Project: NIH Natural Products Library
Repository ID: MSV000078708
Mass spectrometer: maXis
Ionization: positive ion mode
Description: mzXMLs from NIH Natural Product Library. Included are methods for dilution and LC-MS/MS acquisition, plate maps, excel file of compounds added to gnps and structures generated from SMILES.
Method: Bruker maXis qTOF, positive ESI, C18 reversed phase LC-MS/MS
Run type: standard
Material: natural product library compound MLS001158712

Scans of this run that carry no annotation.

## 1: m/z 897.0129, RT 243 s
(120.8357 4); (187.0486 4)
(188.0245 10); (190.0301 3)
(198.0089 3); (200.0015 3)
(214.0384 3); (216.0341 4)
(242.0283 3); (243.1534 5)
(260.0443 4); (281.0497 4)
(285.9489 4); (295.8777 4)
(324.1283 4); (339.4072 4)
(362.8925 4); (381.0200 3)
(388.9550 3); (408.1444 4)
(428.9659 4); (479.5823 4)
(479.7175 4); (479.8700 4)
(480.0357 4); (480.0981 100)
(481.1009 22); (482.0954 33)
(482.5682 5); (483.0965 11)
(483.1071 12); (484.0887 4)
(497.8851 4); (552.8733 3)
(629.1700 3); (707.2015 3)

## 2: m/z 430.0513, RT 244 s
(109.0754 80); (133.9915 47)
(134.1390 58); (156.0843 58)
(163.1445 90); (169.0644 54)
(181.0011 53); (199.0260 73)
(202.9962 88); (211.0656 83)
(220.0652 46); (225.0115 53)
(242.0529 53); (253.3094 66)
(256.0919 49); (269.1142 69)
(274.7889 100); (280.1662 71)
(289.0468 53); (302.1758 53)
(304.0851 46); (328.9114 66)
(334.0969 69); (336.7614 8)
(340.1556 69); (350.1386 66)
(382.8870 66); (394.9559 44)
(420.8429 61); (424.8208 29)

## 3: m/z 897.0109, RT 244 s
(106.0597 23); (112.0722 24)
(156.9832 14); (176.0075 17)
(190.0301 15); (194.8144 17)
(198.0097 16); (204.9119 17)
(239.0926 13); (242.0374 15)
(318.8967 16); (352.8700 14)
(376.9324 15); (388.7116 20)
(408.0801 16); (430.1705 33)
(431.1600 21); (431.1678 13)
(432.1830 18); (448.1833 21)
(460.2080 14); (477.8448 19)
(480.0978 100); (481.1027 29)
(481.8514 17); (482.1037 60)
(483.1008 13); (484.1040 19)
(492.1398 13); (492.1816 14)
(591.1528 14); (593.1821 18)
(601.7343 19); (704.6844 14)
(818.4736 17); (894.2034 17)

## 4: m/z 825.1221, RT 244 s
(113.0826 6); (153.8891 3)
(181.1146 5); (212.2151 3)
(231.0281 4); (241.0856 9)
(244.1009 3); (255.0959 7)
(265.0865 3); (272.2051 3)
(282.1188 7); (283.0961 31)
(284.0996 4); (285.1067 5)
(287.8029 3); (316.8142 3)
(324.3003 3); (329.9084 3)
(340.1535 100); (340.9967 4)
(341.1578 38); (342.1536 7)
(350.1378 31); (351.1411 8)
(406.9752 4); (408.1890 92)
(409.1927 16); (410.1980 6)
(414.1534 3); (418.1729 38)
(418.2462 3); (419.1778 15)
(421.2431 3); (430.1839 4)
(440.1579 5); (822.0020 4)

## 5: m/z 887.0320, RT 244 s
(178.0040 15); (275.0529 15)
(302.9062 14); (340.1556 16)
(350.1349 15); (351.1486 21)
(365.0339 16); (371.9950 11)
(377.0367 17); (419.1747 14)
(430.1752 33); (432.1747 9)
(440.2345 16); (452.1104 10)
(458.1225 11); (469.8948 10)
(470.1085 39); (470.1858 17)
(470.6890 9); (471.1136 39)
(472.1100 50); (473.1006 12)
(473.1131 10); (476.8317 13)
(480.0941 100); (481.1025 14)
(482.0987 71); (483.0900 23)
(506.7438 10); (507.8869 13)
(526.9911 13); (603.9528 12)
(650.7992 13); (671.9269 10)
(722.7567 11); (811.0486 16)

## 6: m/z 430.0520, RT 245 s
(112.0723 75); (146.0634 78)
(166.9722 54); (192.0405 69)
(200.9936 54); (206.0703 71)
(210.9719 81); (213.0946 54)
(221.9233 68); (225.9859 85)
(241.0044 78); (241.0839 75)
(242.0468 61); (242.0857 95)
(246.1013 61); (258.0640 68)
(265.0810 61); (269.0420 66)
(269.1077 75); (282.1017 76)
(282.8711 58); (284.1043 71)
(286.0870 75); (290.0357 56)
(295.0396 93); (297.9011 81)
(314.8474 64); (316.0032 66)
(322.7253 100); (323.1514 95)
(340.1557 78); (375.0685 71)
(383.1675 78); (386.2006 64)
(393.6558 78); (423.1448 59)

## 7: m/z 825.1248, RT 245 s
(113.0824 14); (156.2062 5)
(165.0694 5); (210.9500 4)
(238.8372 6); (241.0845 8)
(242.1056 6); (257.7763 5)
(265.0857 5); (266.1047 6)
(280.2795 5); (282.0182 6)
(282.1089 9); (283.0958 14)
(285.1149 6); (293.0807 4)
(293.2340 5); (310.0033 4)
(316.3800 5); (340.1545 93)
(341.1579 34); (342.1573 10)
(350.1355 14); (390.1807 5)
(390.9634 4); (408.1871 100)
(409.1936 10); (410.1980 5)
(418.1741 32); (419.1789 20)
(420.1801 6); (427.1665 6)
(430.1673 4); (430.1971 5)
(431.1615 7); (537.9720 5)

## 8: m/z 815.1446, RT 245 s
(176.0022 3); (177.0626 2)
(181.8858 4); (183.8829 2)
(201.9569 2); (208.8221 3)
(212.0412 2); (213.0858 3)
(229.8709 3); (230.0460 4)
(251.0844 2); (255.0992 2)
(256.0951 3); (276.0606 3)
(282.1046 3); (283.0964 22)
(284.0952 2); (289.9917 4)
(313.0207 2); (318.9465 3)
(325.9009 3); (340.1530 100)
(341.1602 26); (342.1532 3)
(343.1714 5); (347.8521 2)
(351.0666 3); (399.2393 3)
(408.1909 57); (409.1917 24)
(410.1891 3); (411.6865 2)
(430.1648 3); (431.1781 5)
(452.8853 2); (668.7580 2)

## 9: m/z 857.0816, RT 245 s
(150.9529 5); (240.1339 7)
(253.2905 5); (261.0588 5)
(284.0372 5); (315.9961 8)
(329.7025 6); (336.3234 5)
(341.1622 5); (350.1361 5)
(369.8180 7); (402.0279 5)
(418.3114 6); (421.1534 5)
(422.4778 6); (430.1758 16)
(433.1725 5); (434.8393 5)
(439.7628 5); (440.0425 7)
(440.1587 100); (440.2179 6)
(440.2805 6); (441.1572 36)
(442.1572 6); (446.1441 5)
(448.1497 8); (449.1404 5)
(452.1526 7); (453.1436 6)
(463.7672 5); (605.1323 6)
(633.8265 6); (676.2831 6)
(709.7603 5); (790.8563 5)

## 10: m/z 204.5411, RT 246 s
(115.0521 19); (119.1113 15)
(126.1036 16); (127.0526 23)
(128.0617 25); (129.0671 18)
(130.9541 17); (131.0908 22)
(141.0663 46); (141.1221 32)
(142.0768 100); (143.0807 41)
(144.0571 16); (145.1029 23)
(146.0731 21); (152.0602 19)
(153.0677 24); (154.0719 21)
(155.0864 19); (157.0606 18)
(157.1055 30); (165.0694 26)
(166.0759 21); (167.0828 17)
(169.0644 20); (169.1032 18)
(170.0699 58); (170.0985 24)
(178.0757 27); (182.0679 22)
(183.0715 18); (184.0881 28)
(196.0916 21); (197.0592 36)
(198.0655 24); (199.0710 17)

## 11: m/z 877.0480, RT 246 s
(107.8628 4); (107.9683 4)
(225.0802 4); (276.1036 4)
(296.0969 4); (307.9113 4)
(312.0250 3); (320.8082 4)
(321.0649 4); (355.0981 5)
(391.9399 3); (395.1538 3)
(396.7815 4); (402.8543 3)
(405.8398 5); (424.0829 4)
(425.0876 3); (426.1880 4)
(430.1705 3); (431.1691 3)
(435.8567 3); (448.1961 6)
(452.1012 6); (453.1140 3)
(454.1116 6); (462.8633 4)
(470.1110 100); (471.1129 29)
(472.1087 49); (473.1151 23)
(473.2617 3); (474.1145 3)
(474.9778 4); (511.1350 3)
(548.8422 5); (673.7339 3)

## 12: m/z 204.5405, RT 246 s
(101.9518 10); (115.0544 30)
(121.0984 20); (126.1009 18)
(128.0594 23); (128.1722 25)
(129.0706 52); (135.0811 21)
(141.0748 14); (142.0770 100)
(152.0595 32); (153.0656 22)
(154.0743 40); (155.0467 26)
(158.0749 35); (158.1024 18)
(159.0874 39); (165.0669 12)
(169.0644 19); (170.0749 24)
(171.0759 25); (172.1188 27)
(181.0681 21); (182.0640 33)
(183.0849 19); (184.0260 11)
(184.0827 36); (185.0963 21)
(188.1281 26); (198.0653 38)
(199.0738 30)
